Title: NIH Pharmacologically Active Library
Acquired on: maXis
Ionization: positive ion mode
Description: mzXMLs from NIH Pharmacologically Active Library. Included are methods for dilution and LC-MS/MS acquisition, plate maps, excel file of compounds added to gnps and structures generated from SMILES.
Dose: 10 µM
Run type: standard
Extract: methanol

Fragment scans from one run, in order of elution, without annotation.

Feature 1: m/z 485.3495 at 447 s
MZ & Relative [%] \\
400.3229 & 100 \\
271.1521 & 98 \\
307.2285 & 92 \\
483.3644 & 92 \\
218.9930 & 90 \\
453.0029 & 90 \\
147.1173 & 84 \\
240.1697 & 80 \\
423.8309 & 78 \\
438.2935 & 78 \\
477.9406 & 76 \\
164.1185 & 74 \\
183.9717 & 72 \\
297.1879 & 72 \\

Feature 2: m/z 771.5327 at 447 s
MZ & Relative [%] \\
108.0817 & 100 \\
685.4205 & 27 \\
686.4407 & 18 \\
157.0918 & 17 \\
495.2691 & 16 \\
108.0462 & 15 \\
114.0930 & 15 \\
439.2083 & 15 \\
229.9962 & 14 \\
249.0849 & 14 \\
492.3279 & 13 \\
109.0782 & 13 \\
164.9815 & 13 \\
664.4489 & 13 \\

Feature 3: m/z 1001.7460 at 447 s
MZ & Relative [%] \\
339.2864 & 100 \\
685.4316 & 90 \\
686.4385 & 69 \\
607.3962 & 59 \\
495.2606 & 55 \\
341.2602 & 52 \\
551.3356 & 50 \\
608.4016 & 44 \\
663.4601 & 40 \\
496.2696 & 29 \\
340.2838 & 28 \\
226.9576 & 27 \\
329.9179 & 24 \\
345.2725 & 24 \\

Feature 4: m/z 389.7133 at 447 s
MZ & Relative [%] \\
149.0217 & 100 \\
107.0843 & 71 \\
357.2236 & 59 \\
147.1141 & 58 \\
248.9781 & 54 \\
267.0871 & 54 \\
269.0227 & 54 \\
128.9735 & 50 \\
150.0260 & 50 \\
374.2635 & 47 \\
189.9861 & 46 \\
330.0191 & 45 \\
254.8093 & 41 \\
184.8853 & 40 \\

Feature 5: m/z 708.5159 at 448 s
MZ & Relative [%] \\
439.2039 & 100 \\
495.2665 & 94 \\
551.3305 & 43 \\
496.2688 & 35 \\
383.1404 & 34 \\
607.3879 & 25 \\
440.2077 & 23 \\
327.0737 & 21 \\
552.3267 & 20 \\
384.1419 & 15 \\
608.3918 & 13 \\
647.4212 & 11 \\
497.2746 & 10 \\
687.4883 & 10 \\

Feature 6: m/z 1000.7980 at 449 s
MZ & Relative [%] \\
608.3951 & 100 \\
439.1975 & 76 \\
331.1305 & 73 \\
495.2697 & 62 \\
551.3376 & 61 \\
338.2526 & 60 \\
337.1048 & 55 \\
685.4381 & 55 \\
339.2892 & 54 \\
552.3372 & 50 \\
440.2036 & 45 \\
553.3559 & 45 \\
340.1330 & 44 \\
663.4487 & 43 \\

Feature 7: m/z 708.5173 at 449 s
MZ & Relative [%] \\
495.2650 & 100 \\
439.2025 & 54 \\
551.3270 & 49 \\
496.2682 & 42 \\
647.4158 & 26 \\
440.2062 & 25 \\
383.1390 & 19 \\
607.3875 & 17 \\
327.0755 & 16 \\
552.3331 & 14 \\
609.3956 & 12 \\
608.3988 & 12 \\
497.2733 & 12 \\
663.4872 & 11 \\

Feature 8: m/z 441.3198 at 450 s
MZ & Relative [%] \\
352.6779 & 100 \\
353.6781 & 80 \\
353.1793 & 74 \\
354.6723 & 62 \\
278.0825 & 53 \\
441.3214 & 33 \\
191.1401 & 28 \\
344.6595 & 26 \\
262.0627 & 25 \\
354.1743 & 23 \\
147.1164 & 22 \\
75.0449 & 19 \\
253.1124 & 17 \\
345.1579 & 16 \\

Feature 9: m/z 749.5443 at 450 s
MZ & Relative [%] \\
685.4317 & 100 \\
749.5422 & 40 \\
686.4441 & 28 \\
691.4054 & 25 \\
633.4218 & 19 \\
608.2355 & 18 \\
557.6976 & 16 \\
352.6677 & 15 \\
597.3385 & 15 \\
409.2003 & 14 \\
516.9846 & 14 \\
251.1089 & 14 \\
269.0293 & 14 \\
554.3795 & 14 \\

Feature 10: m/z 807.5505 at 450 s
MZ & Relative [%] \\
807.5492 & 100 \\
150.1276 & 40 \\
147.0941 & 40 \\
608.2488 & 37 \\
610.2272 & 35 \\
649.2909 & 34 \\
765.3616 & 34 \\
765.4164 & 32 \\
587.2199 & 32 \\
664.3191 & 32 \\
554.1921 & 31 \\
665.3319 & 30 \\
720.9645 & 29 \\
760.1863 & 28 \\

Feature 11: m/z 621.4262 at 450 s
MZ & Relative [%] \\
621.4207 & 100 \\
619.4062 & 61 \\
92.0395 & 28 \\
276.1203 & 26 \\
580.6022 & 23 \\
513.2218 & 21 \\
619.4358 & 19 \\
413.2202 & 17 \\
229.1217 & 17 \\
561.4171 & 17 \\
498.3790 & 16 \\
364.1067 & 15 \\
618.3892 & 15 \\
241.9528 & 15 \\

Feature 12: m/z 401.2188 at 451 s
MZ & Relative [%] \\
147.1186 & 100 \\
208.0415 & 89 \\
264.0318 & 77 \\
191.1401 & 75 \\
263.0593 & 74 \\
222.0199 & 73 \\
262.0512 & 73 \\
278.0796 & 62 \\
345.1671 & 54 \\
353.1841 & 54 \\
253.0966 & 52 \\
325.1507 & 52 \\
343.0167 & 50 \\
291.0802 & 48 \\

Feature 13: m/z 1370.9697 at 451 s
MZ & Relative [%] \\
663.4510 & 100 \\
607.3891 & 77 \\
551.3275 & 62 \\
664.4545 & 46 \\
495.2696 & 40 \\
608.3942 & 32 \\
708.5129 & 26 \\
552.3288 & 21 \\
665.4663 & 15 \\
709.5155 & 13 \\
553.3276 & 11 \\
609.3976 & 11 \\
554.3468 & 9 \\
666.4434 & 8 \\

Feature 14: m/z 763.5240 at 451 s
MZ & Relative [%] \\
763.5155 & 100 \\
554.3890 & 37 \\
327.0646 & 36 \\
334.1395 & 33 \\
100.0737 & 30 \\
102.0655 & 30 \\
725.3587 & 30 \\
335.1808 & 28 \\
496.2708 & 28 \\
709.3561 & 28 \\
431.7761 & 27 \\
761.5040 & 27 \\
159.9661 & 27 \\
371.2403 & 27 \\

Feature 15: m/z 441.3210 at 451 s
MZ & Relative [%] \\
352.6799 & 100 \\
353.6745 & 85 \\
191.1408 & 67 \\
353.1797 & 61 \\
278.0860 & 54 \\
262.0418 & 41 \\
230.0596 & 39 \\
403.2114 & 35 \\
281.0835 & 33 \\
367.1132 & 32 \\
246.0161 & 31 \\
248.0654 & 31 \\
192.1514 & 29 \\
433.3077 & 28 \\

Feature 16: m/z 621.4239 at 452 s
MZ & Relative [%] \\
621.4182 & 100 \\
619.4111 & 40 \\
232.1201 & 32 \\
207.0091 & 30 \\
371.2126 & 29 \\
619.4456 & 29 \\
315.2306 & 27 \\
612.3707 & 27 \\
200.8614 & 23 \\
619.3715 & 23 \\
551.3143 & 22 \\
339.2194 & 21 \\
340.1841 & 21 \\
545.3627 & 20 \\

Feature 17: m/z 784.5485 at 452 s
MZ & Relative [%] \\
122.0967 & 100 \\
123.0945 & 16 \\
124.0890 & 12 \\
495.2674 & 11 \\
439.2083 & 8 \\
107.0729 & 6 \\
496.2715 & 4 \\
607.3926 & 4 \\
685.4258 & 3 \\
384.1456 & 3 \\
497.2556 & 3 \\
685.4445 & 3 \\
383.1302 & 3 \\
551.3290 & 3 \\

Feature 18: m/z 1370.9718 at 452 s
MZ & Relative [%] \\
663.4496 & 100 \\
607.3907 & 66 \\
551.3270 & 65 \\
664.4524 & 53 \\
608.3931 & 43 \\
495.2638 & 40 \\
708.5136 & 28 \\
552.3281 & 28 \\
709.5126 & 26 \\
665.4562 & 19 \\
609.3912 & 11 \\
440.2034 & 8 \\
441.2027 & 8 \\
553.3151 & 8 \\

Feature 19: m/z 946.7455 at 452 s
MZ & Relative [%] \\
608.4009 & 100 \\
495.2636 & 93 \\
663.4636 & 93 \\
285.1944 & 79 \\
552.3237 & 54 \\
686.4415 & 54 \\
286.1935 & 53 \\
439.2186 & 53 \\
607.3873 & 49 \\
551.3297 & 47 \\
664.4555 & 47 \\
496.2692 & 44 \\
288.1591 & 42 \\
98.9865 & 36 \\

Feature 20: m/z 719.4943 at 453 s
MZ & Relative [%] \\
495.2654 & 100 \\
439.2046 & 88 \\
551.3274 & 66 \\
607.3859 & 56 \\
719.4864 & 47 \\
608.3903 & 37 \\
496.2645 & 34 \\
663.4509 & 29 \\
327.0648 & 24 \\
383.1397 & 24 \\
440.2007 & 22 \\
552.3292 & 16 \\
685.4186 & 12 \\
664.4571 & 11 \\

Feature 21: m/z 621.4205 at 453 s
MZ & Relative [%] \\
621.4219 & 100 \\
618.4207 & 25 \\
618.3843 & 23 \\
536.8254 & 21 \\
481.3582 & 21 \\
149.0914 & 20 \\
618.3447 & 19 \\
619.1022 & 18 \\
609.3994 & 18 \\
596.4196 & 17 \\
619.3961 & 16 \\
306.8868 & 16 \\
618.8793 & 15 \\
285.1390 & 15 \\

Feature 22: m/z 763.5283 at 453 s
MZ & Relative [%] \\
663.4490 & 100 \\
495.2738 & 83 \\
607.3850 & 76 \\
664.3167 & 73 \\
551.3174 & 69 \\
725.3629 & 64 \\
100.0786 & 60 \\
365.2317 & 59 \\
475.3206 & 57 \\
695.5461 & 56 \\
434.2652 & 54 \\
669.1259 & 54 \\
327.0826 & 53 \\
647.4695 & 53 \\

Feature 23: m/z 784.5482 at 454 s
MZ & Relative [%] \\
122.0965 & 100 \\
124.0884 & 21 \\
439.1946 & 13 \\
123.0948 & 9 \\
551.3273 & 9 \\
107.0743 & 8 \\
495.2741 & 7 \\
125.0904 & 7 \\
496.2616 & 6 \\
608.3600 & 6 \\
685.4201 & 6 \\
663.4401 & 5 \\
768.5108 & 5 \\
453.2948 & 5 \\

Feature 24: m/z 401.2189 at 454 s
MZ & Relative [%] \\
262.0446 & 100 \\
352.6768 & 73 \\
191.1436 & 70 \\
271.1145 & 58 \\
147.1117 & 54 \\
347.1450 & 45 \\
248.0701 & 42 \\
345.7124 & 42 \\
353.6697 & 42 \\
285.9492 & 39 \\
326.0068 & 38 \\
222.0221 & 37 \\
291.0798 & 37 \\
365.0944 & 37 \\

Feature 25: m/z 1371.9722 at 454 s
MZ & Relative [%] \\
663.4500 & 100 \\
551.3236 & 42 \\
607.3871 & 37 \\
708.5067 & 28 \\
664.4512 & 27 \\
608.3915 & 19 \\
552.3254 & 12 \\
495.2622 & 10 \\
609.3968 & 10 \\
553.3338 & 7 \\
665.4526 & 7 \\
439.1869 & 7 \\
496.2695 & 7 \\
709.5005 & 6 \\

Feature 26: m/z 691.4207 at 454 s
MZ & Relative [%] \\
688.4442 & 100 \\
687.4395 & 60 \\
689.4457 & 23 \\
452.9092 & 9 \\
136.9150 & 8 \\
157.0916 & 8 \\
226.9544 & 8 \\
686.4365 & 8 \\
689.5032 & 8 \\
526.8600 & 7 \\
551.3183 & 7 \\
688.9993 & 7 \\
687.7826 & 7 \\
214.1511 & 7 \\

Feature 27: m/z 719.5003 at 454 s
MZ & Relative [%] \\
495.2671 & 100 \\
439.2037 & 54 \\
551.3318 & 52 \\
607.3885 & 44 \\
383.1387 & 27 \\
663.4559 & 19 \\
496.2715 & 17 \\
608.3947 & 17 \\
719.4897 & 16 \\
552.3271 & 16 \\
327.0713 & 12 \\
307.1006 & 12 \\
437.0605 & 9 \\
378.3635 & 8 \\

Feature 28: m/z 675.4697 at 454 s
MZ & Relative [%] \\
495.2667 & 100 \\
439.1999 & 68 \\
675.4620 & 61 \\
383.1453 & 41 \\
551.3204 & 39 \\
607.3842 & 30 \\
663.4208 & 18 \\
327.0776 & 15 \\
307.0951 & 14 \\
663.4307 & 12 \\
175.9671 & 11 \\
255.2032 & 11 \\
610.2637 & 11 \\
103.0773 & 10 \\

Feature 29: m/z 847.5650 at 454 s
MZ & Relative [%] \\
685.4357 & 100 \\
189.1359 & 78 \\
665.3229 & 77 \\
686.4195 & 75 \\
186.1098 & 74 \\
686.4533 & 68 \\
843.8831 & 66 \\
594.2100 & 63 \\
185.1083 & 59 \\
494.3167 & 54 \\
145.9775 & 53 \\
807.9840 & 52 \\
170.0846 & 48 \\
184.1122 & 47 \\

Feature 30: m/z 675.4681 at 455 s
MZ & Relative [%] \\
439.1973 & 100 \\
551.3265 & 93 \\
495.2654 & 78 \\
607.3890 & 73 \\
675.4597 & 63 \\
383.1337 & 43 \\
327.0768 & 40 \\
591.6648 & 23 \\
447.2932 & 18 \\
251.0455 & 18 \\
672.4448 & 18 \\
479.8260 & 16 \\
673.4503 & 16 \\
119.0871 & 16 \\

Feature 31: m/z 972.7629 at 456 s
MZ & Relative [%] \\
495.2650 & 100 \\
309.1320 & 63 \\
551.3254 & 60 \\
439.2053 & 50 \\
685.4439 & 47 \\
496.2787 & 41 \\
384.1384 & 38 \\
551.3650 & 38 \\
663.4388 & 35 \\
313.2220 & 35 \\
609.4084 & 34 \\
608.3843 & 33 \\
664.4438 & 33 \\
607.3858 & 32 \\

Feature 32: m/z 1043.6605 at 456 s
MZ & Relative [%] \\
691.9127 & 100 \\
685.4311 & 84 \\
691.4111 & 81 \\
692.4093 & 69 \\
692.9082 & 67 \\
647.4210 & 51 \\
383.2780 & 42 \\
662.4496 & 33 \\
686.4321 & 32 \\
693.9216 & 30 \\
385.2293 & 25 \\
648.2830 & 25 \\
648.4290 & 25 \\
380.2124 & 22 \\

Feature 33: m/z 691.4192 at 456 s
MZ & Relative [%] \\
688.4385 & 100 \\
687.4366 & 41 \\
689.4376 & 26 \\
494.7505 & 14 \\
687.1042 & 14 \\
551.3281 & 12 \\
530.8649 & 11 \\
495.2813 & 11 \\
495.3093 & 10 \\
631.4139 & 10 \\
307.0921 & 10 \\
575.6006 & 10 \\
686.4250 & 10 \\
558.2659 & 10 \\

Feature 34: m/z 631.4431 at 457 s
MZ & Relative [%] \\
631.4386 & 100 \\
628.8815 & 15 \\
231.8381 & 13 \\
353.2921 & 13 \\
299.0712 & 12 \\
497.3663 & 12 \\
498.3790 & 12 \\
135.1162 & 12 \\
628.4224 & 11 \\
182.8907 & 11 \\
285.0146 & 11 \\
226.9547 & 10 \\
275.9483 & 10 \\
585.4377 & 9 \\

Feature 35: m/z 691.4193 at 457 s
MZ & Relative [%] \\
688.4405 & 100 \\
687.4418 & 37 \\
689.4496 & 21 \\
683.9626 & 10 \\
176.1442 & 9 \\
495.2602 & 9 \\
496.2727 & 8 \\
686.4547 & 8 \\
663.4489 & 8 \\
329.2386 & 7 \\
689.5975 & 7 \\
326.0431 & 7 \\
383.1369 & 7 \\
327.0898 & 6 \\

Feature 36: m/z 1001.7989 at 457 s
MZ & Relative [%] \\
495.2674 & 100 \\
607.3843 & 69 \\
551.3232 & 60 \\
686.4462 & 45 \\
552.3359 & 37 \\
496.2658 & 37 \\
663.4435 & 37 \\
664.4449 & 36 \\
685.4124 & 35 \\
439.2122 & 33 \\
665.4647 & 30 \\
608.3843 & 29 \\
440.1998 & 24 \\
338.2083 & 23 \\

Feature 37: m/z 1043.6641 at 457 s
MZ & Relative [%] \\
692.4114 & 100 \\
691.4181 & 64 \\
691.9158 & 46 \\
685.4282 & 45 \\
692.9196 & 39 \\
383.2845 & 35 \\
647.4229 & 29 \\
693.4106 & 25 \\
591.3549 & 25 \\
383.3116 & 25 \\
607.3919 & 20 \\
686.4419 & 20 \\
382.3036 & 19 \\
720.3654 & 19 \\

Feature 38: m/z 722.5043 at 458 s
MZ & Relative [%] \\
685.4344 & 100 \\
686.4382 & 21 \\
439.2031 & 12 \\
495.2663 & 12 \\
551.3276 & 5 \\
496.2677 & 4 \\
383.1409 & 4 \\
607.3911 & 3 \\
440.2037 & 3 \\
552.3305 & 3 \\

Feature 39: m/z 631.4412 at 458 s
MZ & Relative [%] \\
631.4423 & 100 \\
109.1039 & 28 \\
598.9058 & 28 \\
587.4079 & 27 \\
543.4863 & 26 \\
248.0995 & 25 \\
251.0426 & 24 \\
348.9435 & 24 \\
471.2243 & 22 \\
545.4323 & 19 \\
351.2823 & 18 \\
418.2848 & 18 \\
385.1693 & 18 \\
629.9100 & 16 \\

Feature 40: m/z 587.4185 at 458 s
MZ & Relative [%] \\
587.4142 & 100 \\
285.8922 & 16 \\
501.3737 & 15 \\
523.0755 & 14 \\
267.0383 & 13 \\
331.7606 & 13 \\
560.4270 & 12 \\
373.2208 & 11 \\
452.1095 & 11 \\
450.8450 & 11 \\
206.9975 & 10 \\
523.3259 & 10 \\
434.8708 & 10 \\
282.2826 & 9 \\

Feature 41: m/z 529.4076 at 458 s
MZ & Relative [%] \\
529.4057 & 100 \\
474.2666 & 42 \\
318.9270 & 41 \\
419.1645 & 38 \\
155.0727 & 38 \\
133.0879 & 37 \\
342.2576 & 35 \\
213.1622 & 34 \\
383.3512 & 34 \\
139.1224 & 33 \\
362.4261 & 32 \\
195.0007 & 31 \\
151.0492 & 30 \\
230.0928 & 30 \\

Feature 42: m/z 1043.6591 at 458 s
MZ & Relative [%] \\
691.9203 & 100 \\
692.4156 & 76 \\
647.4112 & 52 \\
693.4155 & 43 \\
691.4109 & 42 \\
662.4224 & 41 \\
383.2731 & 38 \\
383.3103 & 36 \\
685.4363 & 36 \\
692.9186 & 35 \\
226.9486 & 32 \\
384.2786 & 32 \\
607.3969 & 32 \\
720.3607 & 31 \\

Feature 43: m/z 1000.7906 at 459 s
MZ & Relative [%] \\
495.2671 & 100 \\
496.2641 & 54 \\
551.3302 & 48 \\
608.4006 & 42 \\
439.1925 & 41 \\
663.4386 & 36 \\
685.4399 & 29 \\
337.1093 & 27 \\
341.2691 & 26 \\
497.2987 & 23 \\
662.9208 & 23 \\
998.6462 & 23 \\
552.3297 & 21 \\
664.4386 & 21 \\

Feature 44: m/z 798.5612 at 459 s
MZ & Relative [%] \\
136.1111 & 100 \\
137.1121 & 55 \\
115.0751 & 24 \\
496.2596 & 19 \\
139.1318 & 18 \\
640.4489 & 16 \\
796.5296 & 15 \\
135.0764 & 15 \\
247.0473 & 15 \\
757.3627 & 14 \\
153.0888 & 14 \\
203.0760 & 14 \\
117.0887 & 13 \\
327.0897 & 13 \\

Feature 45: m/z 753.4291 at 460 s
MZ & Relative [%] \\
685.4362 & 100 \\
686.4435 & 79 \\
687.4421 & 34 \\
692.3904 & 21 \\
647.4188 & 21 \\
94.0637 & 20 \\
751.5125 & 17 \\
648.3912 & 15 \\
720.3776 & 13 \\
462.1185 & 13 \\
551.3275 & 12 \\
340.2762 & 11 \\
646.7107 & 11 \\
736.0012 & 11 \\

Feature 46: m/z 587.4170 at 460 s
MZ & Relative [%] \\
587.4113 & 100 \\
466.7423 & 21 \\
470.2749 & 19 \\
487.3245 & 19 \\
272.2055 & 17 \\
112.9438 & 17 \\
314.1505 & 17 \\
542.3740 & 17 \\
226.9489 & 16 \\
585.8324 & 15 \\
551.3383 & 15 \\
200.1316 & 15 \\
250.9483 & 15 \\
568.2481 & 15 \\

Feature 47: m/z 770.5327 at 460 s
MZ & Relative [%] \\
108.0805 & 100 \\
685.4342 & 58 \\
109.0787 & 35 \\
686.4370 & 21 \\
687.4411 & 15 \\
727.3926 & 14 \\
439.2029 & 14 \\
87.1104 & 14 \\
441.7635 & 14 \\
495.2697 & 14 \\
467.1260 & 12 \\
639.4025 & 12 \\
383.1494 & 12 \\
110.0833 & 11 \\

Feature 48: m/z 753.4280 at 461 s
MZ & Relative [%] \\
685.4277 & 100 \\
686.4365 & 86 \\
94.0660 & 61 \\
687.4390 & 32 \\
720.3758 & 32 \\
749.5632 & 27 \\
692.9127 & 25 \\
500.0956 & 22 \\
711.4010 & 22 \\
648.4161 & 20 \\
693.4171 & 17 \\
293.1257 & 17 \\
750.9992 & 16 \\
323.2745 & 16 \\

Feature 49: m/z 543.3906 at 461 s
MZ & Relative [%] \\
543.3844 & 100 \\
218.8104 & 21 \\
311.2957 & 19 \\
536.3228 & 19 \\
369.9443 & 19 \\
143.0253 & 19 \\
426.0300 & 18 \\
202.0365 & 17 \\
344.2156 & 15 \\
541.3438 & 14 \\
491.5466 & 14 \\
414.2565 & 13 \\
540.5532 & 13 \\
282.1890 & 11 \\

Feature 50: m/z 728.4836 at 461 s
MZ & Relative [%] \\
685.4355 & 100 \\
686.4396 & 60 \\
687.4423 & 14 \\
688.4484 & 3 \\

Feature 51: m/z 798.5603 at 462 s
MZ & Relative [%] \\
136.1115 & 100 \\
137.1098 & 41 \\
795.5375 & 34 \\
685.4421 & 27 \\
83.9390 & 27 \\
607.4061 & 26 \\
133.1775 & 23 \\
134.0771 & 21 \\
439.2215 & 21 \\
468.7951 & 21 \\
107.0698 & 20 \\
121.0828 & 20 \\
357.3365 & 20 \\
429.2156 & 20 \\

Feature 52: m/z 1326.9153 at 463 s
MZ & Relative [%] \\
663.4517 & 100 \\
607.3872 & 95 \\
495.2646 & 85 \\
551.3262 & 78 \\
664.4537 & 39 \\
608.3929 & 34 \\
552.3299 & 32 \\
496.2651 & 31 \\
439.2005 & 11 \\
665.4572 & 11 \\
609.3947 & 10 \\
553.3320 & 9 \\
687.4636 & 5 \\
666.4654 & 5 \\

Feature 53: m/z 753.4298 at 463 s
MZ & Relative [%] \\
685.4297 & 100 \\
686.4357 & 54 \\
94.0655 & 51 \\
691.4067 & 29 \\
751.0045 & 25 \\
687.4247 & 22 \\
592.2212 & 18 \\
447.1455 & 17 \\
647.4211 & 17 \\
648.2584 & 17 \\
662.4446 & 17 \\
749.7668 & 17 \\
200.1479 & 16 \\
459.3060 & 16 \\

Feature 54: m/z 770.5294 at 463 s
MZ & Relative [%] \\
108.0799 & 100 \\
685.4294 & 56 \\
109.0737 & 33 \\
551.3273 & 26 \\
686.4432 & 24 \\
107.8950 & 17 \\
768.4825 & 17 \\
164.9863 & 16 \\
82.8682 & 15 \\
143.8426 & 15 \\
579.8003 & 15 \\
687.4426 & 14 \\
712.3422 & 13 \\
91.8847 & 13 \\

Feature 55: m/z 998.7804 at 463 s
MZ & Relative [%] \\
551.3228 & 100 \\
607.3849 & 92 \\
608.3950 & 80 \\
495.2665 & 79 \\
663.4559 & 58 \\
496.2648 & 47 \\
439.1986 & 45 \\
440.2017 & 39 \\
685.4310 & 37 \\
608.5042 & 32 \\
338.1527 & 32 \\
686.4395 & 31 \\
664.4520 & 27 \\
552.3325 & 26 \\

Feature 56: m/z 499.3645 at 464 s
MZ & Relative [%] \\
377.2269 & 100 \\
383.1217 & 92 \\
153.0176 & 88 \\
283.1396 & 88 \\
179.2299 & 84 \\
453.3339 & 84 \\
378.3411 & 78 \\
338.8385 & 76 \\
453.3651 & 76 \\
199.0659 & 73 \\
494.9153 & 73 \\
158.9609 & 65 \\
372.2183 & 65 \\
171.1118 & 63 \\

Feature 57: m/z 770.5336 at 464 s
MZ & Relative [%] \\
108.0808 & 100 \\
685.4274 & 38 \\
109.0775 & 35 \\
686.4294 & 28 \\
438.2660 & 22 \\
57.9662 & 18 \\
768.9870 & 16 \\
215.0613 & 16 \\
441.2783 & 15 \\
744.1010 & 15 \\
107.0741 & 14 \\
728.3805 & 14 \\
475.2645 & 13 \\
424.1715 & 13 \\

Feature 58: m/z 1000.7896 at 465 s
MZ & Relative [%] \\
607.3942 & 100 \\
495.2628 & 65 \\
663.4517 & 49 \\
608.3932 & 46 \\
496.2710 & 40 \\
551.3273 & 39 \\
685.4305 & 33 \\
664.4503 & 29 \\
335.1573 & 28 \\
342.0776 & 25 \\
552.3291 & 24 \\
486.6656 & 23 \\
439.2001 & 22 \\
406.2066 & 21 \\

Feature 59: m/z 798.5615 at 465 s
MZ & Relative [%] \\
136.1122 & 100 \\
137.1065 & 49 \\
495.2648 & 26 \\
685.4323 & 20 \\
496.2460 & 17 \\
371.2397 & 15 \\
666.5239 & 15 \\
97.9536 & 14 \\
439.2015 & 14 \\
727.9938 & 13 \\
715.1146 & 13 \\
795.4213 & 13 \\
91.9823 & 12 \\
134.1004 & 12 \\

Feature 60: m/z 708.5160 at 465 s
MZ & Relative [%] \\
495.2635 & 100 \\
551.3268 & 69 \\
607.3927 & 65 \\
439.2000 & 48 \\
608.3890 & 32 \\
552.3304 & 31 \\
496.2678 & 30 \\
440.2097 & 28 \\
663.4509 & 24 \\
383.1361 & 20 \\
384.1388 & 17 \\
664.4585 & 12 \\
609.4006 & 12 \\
307.1100 & 11 \\

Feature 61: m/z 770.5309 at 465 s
MZ & Relative [%] \\
108.0793 & 100 \\
685.4363 & 32 \\
109.0779 & 20 \\
686.4498 & 19 \\
552.3361 & 13 \\
89.0698 & 13 \\
757.2973 & 13 \\
683.4320 & 12 \\
703.4158 & 12 \\
93.0678 & 11 \\
439.2056 & 11 \\
311.1237 & 10 \\
384.1506 & 10 \\
538.2376 & 10 \\

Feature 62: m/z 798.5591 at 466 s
MZ & Relative [%] \\
136.1109 & 100 \\
137.1089 & 54 \\
685.4301 & 33 \\
795.5548 & 32 \\
134.1002 & 26 \\
107.0712 & 25 \\
62.9988 & 24 \\
439.1816 & 23 \\
458.3010 & 23 \\
496.3285 & 22 \\
132.9021 & 21 \\
798.5562 & 21 \\
130.1357 & 20 \\
267.0905 & 20 \\

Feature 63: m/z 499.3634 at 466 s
MZ & Relative [%] \\
321.2666 & 100 \\
138.1242 & 98 \\
322.2127 & 98 \\
161.0151 & 96 \\
149.1036 & 94 \\
496.3241 & 92 \\
184.8830 & 89 \\
496.4837 & 83 \\
398.3980 & 79 \\
194.1652 & 74 \\
497.3888 & 74 \\
203.9904 & 72 \\
216.1103 & 72 \\
342.1731 & 70 \\

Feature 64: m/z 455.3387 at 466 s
MZ & Relative [%] \\
308.2342 & 100 \\
325.1023 & 86 \\
223.1300 & 82 \\
436.3333 & 78 \\
453.2319 & 76 \\
107.0781 & 75 \\
207.1208 & 67 \\
200.1427 & 65 \\
312.2693 & 59 \\
431.3131 & 59 \\
324.2237 & 49 \\
440.3127 & 45 \\
453.7532 & 45 \\
325.7450 & 39 \\

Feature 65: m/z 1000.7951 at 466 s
MZ & Relative [%] \\
551.3171 & 100 \\
685.4382 & 90 \\
663.4510 & 77 \\
495.2663 & 61 \\
607.3917 & 50 \\
552.3279 & 42 \\
337.0994 & 36 \\
339.2574 & 36 \\
341.2555 & 34 \\
496.2770 & 29 \\
383.1399 & 28 \\
686.4193 & 27 \\
337.2384 & 26 \\
338.2288 & 24 \\

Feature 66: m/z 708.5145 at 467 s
MZ & Relative [%] \\
495.2655 & 100 \\
439.2035 & 72 \\
383.1402 & 45 \\
551.3257 & 36 \\
496.2696 & 27 \\
607.3860 & 25 \\
440.2054 & 23 \\
552.3234 & 17 \\
687.4565 & 12 \\
441.2047 & 11 \\
327.0768 & 11 \\
647.4189 & 11 \\
497.2826 & 9 \\
663.4404 & 8 \\

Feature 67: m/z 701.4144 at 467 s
MZ & Relative [%] \\
699.4684 & 100 \\
698.4796 & 91 \\
489.2720 & 79 \\
226.9573 & 73 \\
698.6722 & 71 \\
353.9956 & 68 \\
184.8689 & 64 \\
355.6714 & 62 \\
439.2104 & 61 \\
685.4092 & 59 \\
699.4119 & 59 \\
551.3185 & 56 \\
252.8811 & 55 \\
429.0711 & 53 \\

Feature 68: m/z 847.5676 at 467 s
MZ & Relative [%] \\
685.4178 & 100 \\
185.1068 & 96 \\
845.6190 & 53 \\
186.1262 & 52 \\
186.0953 & 45 \\
188.1413 & 44 \\
187.1171 & 43 \\
279.0790 & 38 \\
686.4745 & 38 \\
686.4286 & 37 \\
139.0942 & 32 \\
183.0979 & 30 \\
722.4398 & 29 \\
473.9760 & 29 \\

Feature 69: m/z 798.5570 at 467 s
MZ & Relative [%] \\
136.1118 & 100 \\
137.1090 & 24 \\
495.2670 & 22 \\
685.4429 & 21 \\
133.0773 & 21 \\
134.0954 & 17 \\
135.0004 & 16 \\
122.0879 & 12 \\
115.0708 & 12 \\
795.5410 & 12 \\
138.0992 & 12 \\
350.6967 & 11 \\
686.4276 & 11 \\
664.0997 & 11 \\

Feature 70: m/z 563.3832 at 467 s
MZ & Relative [%] \\
561.3872 & 100 \\
210.1218 & 39 \\
286.1344 & 39 \\
519.3401 & 36 \\
171.0568 & 33 \\
98.8755 & 30 \\
481.2617 & 30 \\
554.3510 & 30 \\
172.0187 & 28 \\
122.1099 & 27 \\
455.3992 & 27 \\
282.2791 & 24 \\
354.3289 & 24 \\
158.9632 & 23 \\

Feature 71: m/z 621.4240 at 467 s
MZ & Relative [%] \\
621.4181 & 100 \\
619.3958 & 39 \\
619.4316 & 28 \\
271.1519 & 21 \\
391.3104 & 20 \\
121.0630 & 19 \\
418.7161 & 19 \\
176.1019 & 19 \\
329.1518 & 19 \\
619.5803 & 18 \\
565.4512 & 17 \\
133.0993 & 16 \\
137.0898 & 16 \\
275.0760 & 16 \\

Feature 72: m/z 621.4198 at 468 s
MZ & Relative [%] \\
621.4127 & 100 \\
619.4216 & 67 \\
175.1341 & 43 \\
592.0485 & 40 \\
312.1463 & 40 \\
227.9574 & 33 \\
310.3204 & 33 \\
311.2994 & 32 \\
332.1960 & 31 \\
314.2280 & 30 \\
429.3397 & 30 \\
600.7196 & 30 \\
241.9747 & 28 \\
336.3407 & 28 \\

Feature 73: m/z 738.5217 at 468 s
MZ & Relative [%] \\
495.2678 & 100 \\
738.5206 & 93 \\
111.9707 & 80 \\
735.4840 & 80 \\
551.2960 & 68 \\
607.3821 & 62 \\
441.2155 & 58 \\
614.4611 & 58 \\
145.9537 & 57 \\
673.0707 & 57 \\
475.7375 & 56 \\
605.6322 & 56 \\
648.4283 & 56 \\
129.9836 & 54 \\

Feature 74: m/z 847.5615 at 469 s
MZ & Relative [%] \\
685.4349 & 100 \\
185.1098 & 90 \\
686.4304 & 67 \\
186.0974 & 52 \\
673.4705 & 52 \\
187.1191 & 45 \\
845.6033 & 39 \\
279.0785 & 37 \\
679.5510 & 34 \\
166.0007 & 34 \\
184.1072 & 32 \\
129.9836 & 29 \\
186.1288 & 28 \\
251.0853 & 28 \\

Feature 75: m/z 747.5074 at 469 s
MZ & Relative [%] \\
747.5046 & 100 \\
685.4167 & 72 \\
686.4421 & 60 \\
269.1079 & 38 \\
687.4486 & 35 \\
745.5439 & 34 \\
159.0813 & 33 \\
252.0877 & 32 \\
711.3829 & 32 \\
403.2121 & 31 \\
640.4091 & 31 \\
205.0849 & 30 \\
233.1068 & 29 \\
684.5227 & 29 \\

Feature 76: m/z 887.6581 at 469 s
MZ & Relative [%] \\
887.6503 & 100 \\
228.1706 & 71 \\
685.4335 & 70 \\
227.1584 & 67 \\
226.1472 & 54 \\
663.4066 & 51 \\
663.4466 & 44 \\
495.2621 & 43 \\
224.1441 & 43 \\
776.5212 & 42 \\
226.2178 & 39 \\
154.8746 & 35 \\
686.4431 & 35 \\
124.0887 & 34 \\

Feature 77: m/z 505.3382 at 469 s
MZ & Relative [%] \\
505.3309 & 100 \\
337.2868 & 27 \\
352.1336 & 27 \\
137.1296 & 26 \\
495.4644 & 26 \\
421.2252 & 25 \\
260.1718 & 24 \\
170.8645 & 23 \\
403.3235 & 22 \\
502.3795 & 21 \\
503.4277 & 21 \\
503.3132 & 20 \\
460.3529 & 19 \\
127.0370 & 18 \\

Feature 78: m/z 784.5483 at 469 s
MZ & Relative [%] \\
122.0969 & 100 \\
495.2641 & 16 \\
124.0871 & 15 \\
123.0966 & 11 \\
607.3901 & 6 \\
439.2020 & 5 \\
122.0635 & 4 \\
551.3223 & 4 \\
685.4332 & 4 \\
125.0896 & 4 \\
107.0738 & 4 \\
496.2665 & 3 \\
440.2134 & 3 \\
608.3983 & 3 \\

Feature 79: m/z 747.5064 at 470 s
MZ & Relative [%] \\
747.4993 & 100 \\
251.0886 & 58 \\
688.4606 & 55 \\
685.4307 & 52 \\
686.4500 & 35 \\
685.5045 & 33 \\
745.5414 & 33 \\
252.0923 & 32 \\
515.3325 & 32 \\
635.3732 & 31 \\
709.3796 & 30 \\
233.0732 & 30 \\
575.3640 & 28 \\
376.1992 & 26 \\

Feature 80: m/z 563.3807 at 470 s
MZ & Relative [%] \\
561.4014 & 100 \\
521.3579 & 81 \\
482.3676 & 77 \\
417.1135 & 73 \\
121.1070 & 69 \\
109.1019 & 66 \\
492.7213 & 66 \\
523.7770 & 66 \\
490.3121 & 60 \\
374.3484 & 59 \\
553.2134 & 58 \\
184.8908 & 56 \\
256.8500 & 56 \\
299.9014 & 55 \\

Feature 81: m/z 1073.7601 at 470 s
MZ & Relative [%] \\
411.3052 & 100 \\
685.4369 & 62 \\
686.4346 & 44 \\
413.3262 & 36 \\
413.2760 & 25 \\
255.9322 & 25 \\
414.3233 & 24 \\
412.3113 & 22 \\
359.0228 & 21 \\
551.3472 & 20 \\
206.1281 & 20 \\
320.8779 & 19 \\
664.4390 & 19 \\
323.0994 & 16 \\

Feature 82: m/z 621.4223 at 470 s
MZ & Relative [%] \\
621.4164 & 100 \\
411.1580 & 34 \\
619.3948 & 25 \\
345.2357 & 22 \\
311.2818 & 20 \\
235.9108 & 19 \\
242.9601 & 19 \\
300.1221 & 19 \\
594.3169 & 19 \\
618.4811 & 18 \\
278.1415 & 16 \\
323.0028 & 16 \\
528.2460 & 16 \\
577.3889 & 16 \\

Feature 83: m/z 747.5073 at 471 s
MZ & Relative [%] \\
747.5007 & 100 \\
251.0856 & 73 \\
744.0079 & 62 \\
233.0841 & 58 \\
709.3798 & 51 \\
216.1365 & 49 \\
223.0912 & 47 \\
205.0830 & 46 \\
495.2711 & 45 \\
688.4905 & 41 \\
575.3580 & 40 \\
685.4341 & 40 \\
745.5527 & 40 \\
127.0773 & 38 \\

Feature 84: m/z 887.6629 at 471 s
MZ & Relative [%] \\
887.6599 & 100 \\
227.1543 & 42 \\
686.4355 & 38 \\
228.1730 & 33 \\
225.1389 & 29 \\
533.2712 & 26 \\
685.4382 & 25 \\
229.1799 & 24 \\
225.1955 & 23 \\
776.5353 & 23 \\
665.4445 & 22 \\
663.3849 & 19 \\
663.4225 & 19 \\
230.1441 & 18 \\

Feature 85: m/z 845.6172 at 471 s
MZ & Relative [%] \\
685.4328 & 100 \\
845.6129 & 95 \\
184.1143 & 87 \\
185.1102 & 85 \\
186.1220 & 69 \\
842.6320 & 62 \\
279.0839 & 58 \\
186.1051 & 54 \\
561.3389 & 48 \\
226.9426 & 43 \\
785.5880 & 42 \\
145.0677 & 42 \\
663.4561 & 38 \\
391.2870 & 37 \\

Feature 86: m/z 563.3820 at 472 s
MZ & Relative [%] \\
563.3813 & 100 \\
525.4079 & 27 \\
561.3783 & 26 \\
287.1455 & 22 \\
282.2898 & 21 \\
310.3064 & 16 \\
465.7189 & 16 \\
327.3263 & 16 \\
560.4694 & 16 \\
97.0985 & 15 \\
135.0791 & 15 \\
361.8087 & 15 \\
370.1932 & 15 \\
378.2593 & 15 \\

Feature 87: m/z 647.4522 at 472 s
MZ & Relative [%] \\
211.0635 & 100 \\
303.1465 & 94 \\
645.7637 & 62 \\
483.9860 & 58 \\
603.4051 & 52 \\
645.1822 & 46 \\
115.0645 & 45 \\
476.3059 & 45 \\
471.3755 & 44 \\
644.9244 & 44 \\
129.9813 & 43 \\
323.2137 & 43 \\
240.9044 & 42 \\
437.1816 & 42 \\

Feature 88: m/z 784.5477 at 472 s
MZ & Relative [%] \\
122.0960 & 100 \\
495.2613 & 16 \\
124.0877 & 14 \\
123.0966 & 13 \\
496.2687 & 13 \\
439.1995 & 12 \\
106.0653 & 9 \\
122.0615 & 9 \\
107.0727 & 9 \\
125.0889 & 7 \\
607.3898 & 6 \\
552.3135 & 5 \\
551.3344 & 5 \\
79.0151 & 4 \\

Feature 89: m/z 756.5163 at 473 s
MZ & Relative [%] \\
94.0649 & 100 \\
686.4339 & 40 \\
685.4354 & 34 \\
607.3813 & 25 \\
687.4760 & 25 \\
687.4297 & 22 \\
495.2607 & 19 \\
305.8276 & 18 \\
137.0968 & 17 \\
424.2816 & 16 \\
96.0423 & 16 \\
480.2406 & 16 \\
259.1484 & 15 \\
117.0844 & 14 \\

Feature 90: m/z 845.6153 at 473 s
MZ & Relative [%] \\
185.1117 & 100 \\
845.6118 & 66 \\
685.4427 & 63 \\
207.0997 & 44 \\
621.3638 & 34 \\
686.4478 & 33 \\
687.4595 & 30 \\
807.9954 & 30 \\
189.0884 & 28 \\
182.0867 & 27 \\
229.0131 & 27 \\
673.4686 & 27 \\
182.1808 & 25 \\
147.0834 & 24 \\

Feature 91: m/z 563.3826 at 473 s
MZ & Relative [%] \\
561.3961 & 100 \\
133.0902 & 33 \\
525.4451 & 30 \\
309.3391 & 29 \\
459.2598 & 28 \\
310.3103 & 28 \\
243.1275 & 25 \\
304.9476 & 24 \\
346.8163 & 23 \\
223.1090 & 22 \\
282.2786 & 22 \\
458.4029 & 21 \\
228.1705 & 20 \\
559.8051 & 20 \\
